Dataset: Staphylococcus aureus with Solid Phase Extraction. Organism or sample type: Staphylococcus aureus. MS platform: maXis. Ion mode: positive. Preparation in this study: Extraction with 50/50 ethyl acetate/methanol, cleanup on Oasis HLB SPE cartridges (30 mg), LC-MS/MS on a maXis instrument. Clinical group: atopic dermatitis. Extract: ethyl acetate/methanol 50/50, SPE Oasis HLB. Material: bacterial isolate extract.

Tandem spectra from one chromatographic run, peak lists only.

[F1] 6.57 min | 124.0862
Main peaks (>10%)	124.034; 124.085

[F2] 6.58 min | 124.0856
Main peaks (>10%)	124.086
Other peaks (<10%)	123.128; 124.043

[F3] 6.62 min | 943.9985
Main peaks (>10%)	226.945; 480.809; 943.992
Other peaks (<10%)	223.102; 273.181; 374.147; 505.853; 557.127; 601.455; 613.029; 625.030; 687.393; 691.975; 847.966; 920.883; 928.531; 941.284

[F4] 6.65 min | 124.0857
Main peaks (>10%)	124.014; 124.041; 124.086
Other peaks (<10%)	124.228

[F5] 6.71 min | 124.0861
Main peaks (>10%)	124.087; 124.547
Other peaks (<10%)	123.881

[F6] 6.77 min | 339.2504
Main peaks (>10%)	127.030; 282.279; 339.254
Other peaks (<10%)	227.104; 337.153

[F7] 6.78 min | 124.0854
Main peaks (>10%)	123.089; 124.039; 124.087
Other peaks (<10%)	123.316

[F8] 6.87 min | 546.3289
Main peaks (>10%)	263.044; 264.053; 319.118; 320.100; 340.905; 375.170; 376.052; 376.180; 376.753; 377.177; 431.231; 432.234; 433.766; 461.892; 487.294; 488.276; 489.043; 509.276
Other peaks (<10%)	488.420; 488.744

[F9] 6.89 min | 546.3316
Main peaks (>10%)	264.049; 319.102; 375.115; 375.177; 393.186; 431.252; 432.221; 487.273; 487.304; 488.278; 488.308; 505.031
Other peaks (<10%)	160.948; 376.181; 431.214

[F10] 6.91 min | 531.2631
Main peaks (>10%)	375.176; 531.261
Other peaks (<10%)	263.857; 311.273; 352.100; 377.058; 431.228; 463.204; 529.342

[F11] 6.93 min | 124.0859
Main peaks (>10%)	83.066; 124.085

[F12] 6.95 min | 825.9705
Main peaks (>10%)	175.007; 224.107; 225.912; 229.895; 245.883; 248.894; 288.959; 319.899; 357.896; 391.918; 405.194; 433.953; 447.929; 509.272; 545.942; 564.201; 579.931; 581.947; 583.939; 657.949; 689.200; 693.960; 694.986; 750.413; 758.147; 819.499; 825.971
Other peaks (<10%)	789.993

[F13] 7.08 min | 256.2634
Main peaks (>10%)	189.114; 256.263

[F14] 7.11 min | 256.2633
Main peaks (>10%)	198.862

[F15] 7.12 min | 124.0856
Main peaks (>10%)	107.058; 124.086

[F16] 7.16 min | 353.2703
Main peaks (>10%)	199.068; 305.263; 313.300; 331.300; 332.299; 351.255; 353.266
Other peaks (<10%)	293.181; 331.271; 349.311

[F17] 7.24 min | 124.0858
Main peaks (>10%)	123.065; 124.087
Other peaks (<10%)	124.031

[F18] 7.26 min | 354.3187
Main peaks (>10%)	112.056; 166.111; 222.059; 293.267; 310.314; 331.301; 332.313; 354.319
Other peaks (<10%)	313.292

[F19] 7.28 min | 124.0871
Main peaks (>10%)	124.004; 124.089
Other peaks (<10%)	124.349

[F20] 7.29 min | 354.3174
Main peaks (>10%)	226.952; 245.229; 307.143; 313.291; 331.305; 332.256; 349.320; 354.322
Other peaks (<10%)	231.872; 349.906

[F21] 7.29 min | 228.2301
Main peaks (>10%)	90.978; 205.000; 228.228

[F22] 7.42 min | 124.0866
Main peaks (>10%)	123.090; 124.087
Other peaks (<10%)	123.075; 124.034; 124.065

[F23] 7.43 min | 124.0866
Main peaks (>10%)	110.166; 124.087

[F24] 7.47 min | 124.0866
Main peaks (>10%)	124.084
Other peaks (<10%)	103.586

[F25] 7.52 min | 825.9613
Main peaks (>10%)	245.933; 825.963
Other peaks (<10%)	229.000; 245.961; 253.853; 261.902; 263.892; 320.923; 344.853; 349.985; 357.907; 358.883; 360.205; 441.913; 459.724; 506.407; 579.935; 581.943; 582.908; 583.938; 584.928; 611.381; 615.291; 625.033; 693.966; 695.940; 742.451; 824.459

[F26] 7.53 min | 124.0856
Main peaks (>10%)	123.082; 124.087
Other peaks (<10%)	123.113; 124.015

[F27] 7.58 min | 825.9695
Main peaks (>10%)	145.836; 203.139; 205.025; 225.935; 242.848; 244.886; 245.890; 247.891; 247.941; 248.893; 255.154; 287.207; 304.887; 337.899; 341.933; 351.214; 357.875; 469.923; 470.922; 471.936; 472.903; 473.695; 475.250; 531.935; 551.525; 591.577; 711.781; 824.379

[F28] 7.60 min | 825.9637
Main peaks (>10%)	175.986; 291.924; 427.902; 469.914; 470.903; 579.810; 581.979; 583.925; 694.869; 822.005; 825.960
Other peaks (<10%)	263.907; 407.212; 485.318; 508.922; 509.188; 693.932; 714.953; 742.318; 768.482; 803.370; 821.978; 823.037; 824.384; 824.407

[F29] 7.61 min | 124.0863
Main peaks (>10%)	123.091; 124.061; 124.084

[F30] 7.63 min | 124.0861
Main peaks (>10%)	124.086
Other peaks (<10%)	123.092

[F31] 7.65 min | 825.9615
Main peaks (>10%)	181.913; 198.863; 229.921; 245.855; 245.884; 248.905; 260.805; 263.904; 301.202; 331.806; 335.883; 335.904; 337.906; 447.900; 463.767; 469.922; 553.439; 561.923; 581.937; 582.926; 583.905; 673.937; 693.951; 778.432; 793.540; 819.917; 823.514; 825.969

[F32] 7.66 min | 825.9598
Main peaks (>10%)	228.880; 245.889; 246.928; 267.867; 295.141; 319.938; 336.898; 342.203; 345.947; 423.147; 430.255; 448.908; 449.909; 561.952; 581.928; 593.029; 628.364; 629.925; 693.949; 723.171; 767.457; 825.972
Other peaks (<10%)	477.027; 524.466; 647.033; 784.088; 822.027; 824.432

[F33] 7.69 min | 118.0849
Main peaks (>10%)	118.084
Other peaks (<10%)	74.938

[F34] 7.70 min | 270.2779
Main peaks (>10%)	270.280
Other peaks (<10%)	182.086

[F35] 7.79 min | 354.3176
Main peaks (>10%)	95.014; 99.061; 103.053; 107.055; 109.105; 131.084; 240.976; 313.294; 331.263; 331.305; 332.301; 335.173; 349.323; 351.253; 354.317
Other peaks (<10%)	339.182; 352.255

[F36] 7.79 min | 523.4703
Main peaks (>10%)	239.873; 299.256; 381.267; 409.206; 523.474

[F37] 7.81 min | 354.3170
Main peaks (>10%)	86.058; 99.059; 131.088; 147.092; 191.150; 275.235; 308.894; 313.292; 331.305; 332.302; 333.298; 337.257; 349.303; 350.272; 354.319
Other peaks (<10%)	216.925; 294.204; 296.204; 332.006; 335.178

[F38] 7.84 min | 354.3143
Main peaks (>10%)	97.102; 117.080; 148.084; 218.910; 230.131; 245.228; 253.280; 331.280; 331.306; 332.311; 333.310; 337.353; 349.309; 354.318
Other peaks (<10%)	330.293

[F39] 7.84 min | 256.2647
Main peaks (>10%)	109.099; 123.110; 181.155; 195.174; 238.226

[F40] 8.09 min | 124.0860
Main peaks (>10%)	124.087
Other peaks (<10%)	105.012

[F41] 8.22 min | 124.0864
Main peaks (>10%)	123.094; 124.086
Other peaks (<10%)	123.960

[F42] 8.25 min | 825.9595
Main peaks (>10%)	117.091; 245.939; 247.906; 263.902; 291.223; 305.921; 360.886; 412.958; 449.918; 541.368; 581.938; 692.027; 823.514; 825.966
Other peaks (<10%)	243.897; 274.934; 397.904; 553.423; 583.923; 767.457; 768.466; 769.440; 778.995; 820.263; 824.416

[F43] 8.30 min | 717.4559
Main peaks (>10%)	117.094; 157.120; 161.012; 175.138; 195.006; 349.260; 385.162; 385.743; 518.870; 523.423; 717.448
Other peaks (<10%)	140.960; 196.012; 197.004; 244.157; 251.171; 293.213; 307.154; 406.102; 411.204; 429.273; 523.465; 546.454; 597.145; 621.449; 628.985; 649.468

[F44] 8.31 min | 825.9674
Main peaks (>10%)	243.904; 271.280; 275.917; 581.934; 825.961
Other peaks (<10%)	155.976; 184.899; 198.974; 247.945; 249.000; 259.951; 263.904; 265.900; 274.930; 297.944; 355.886; 373.912; 413.944; 420.775; 428.811; 442.195; 450.729; 471.954; 533.351; 561.922; 693.957; 711.966; 823.535

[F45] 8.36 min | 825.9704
Main peaks (>10%)	176.133; 184.897; 229.924; 243.948; 245.888; 247.067; 247.893; 256.958; 268.884; 338.889; 347.791; 359.935; 449.917; 532.612; 559.531; 568.661; 581.930; 583.926; 670.968; 693.948; 695.937; 822.537; 823.016; 825.966
Other peaks (<10%)	711.995

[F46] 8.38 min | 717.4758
Main peaks (>10%)	175.140; 176.994; 195.000; 241.149; 292.220; 310.917; 333.842; 345.152; 381.310; 402.718; 430.301; 439.263; 475.258; 524.468; 546.646; 680.662; 715.051; 717.465
Other peaks (<10%)	195.992; 344.846; 356.781; 383.880; 389.228; 417.202; 447.246; 475.224; 505.313; 523.489

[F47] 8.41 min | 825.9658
Main peaks (>10%)	243.904; 252.896; 253.949; 263.869; 275.903; 447.930; 449.928; 451.369; 474.651; 551.505; 583.919; 618.974; 693.960; 695.979; 711.953; 822.862; 823.463; 825.963
Other peaks (<10%)	241.889; 245.888; 259.052; 358.868; 440.985; 696.900; 748.972

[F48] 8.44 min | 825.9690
Main peaks (>10%)	203.927; 253.944; 299.924; 337.898; 693.956; 825.964
Other peaks (<10%)	162.960; 212.930; 246.920; 252.931; 255.152; 263.151; 335.907; 346.787; 352.800; 407.188; 424.734; 425.181; 469.948; 471.924; 555.189; 749.941; 787.408; 788.446; 823.604

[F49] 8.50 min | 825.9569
Main peaks (>10%)	237.059; 265.892; 306.893; 337.885; 337.924; 456.766; 470.285; 543.977; 582.936; 592.500; 594.693; 693.978; 759.047; 825.965
Other peaks (<10%)	280.929; 360.896; 457.010; 542.108; 585.979; 757.461; 789.947

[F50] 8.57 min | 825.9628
Main peaks (>10%)	157.122; 183.912; 192.907; 228.910; 242.100; 245.890; 264.967; 274.973; 277.901; 345.946; 363.957; 469.203; 523.487; 560.534; 581.930; 582.416; 593.319; 599.964; 653.016; 664.983; 693.969; 695.857; 709.227; 721.380; 784.235; 823.444; 823.583; 824.431

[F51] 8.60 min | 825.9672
Main peaks (>10%)	176.039; 190.899; 191.902; 234.945; 236.952; 263.899; 295.918; 358.890; 360.895; 468.164; 469.923; 479.928; 525.665; 551.422; 581.937; 645.041; 655.124; 793.907; 805.982; 825.968
Other peaks (<10%)	209.913; 245.892; 469.892; 582.173; 583.917; 809.418; 815.627; 823.018
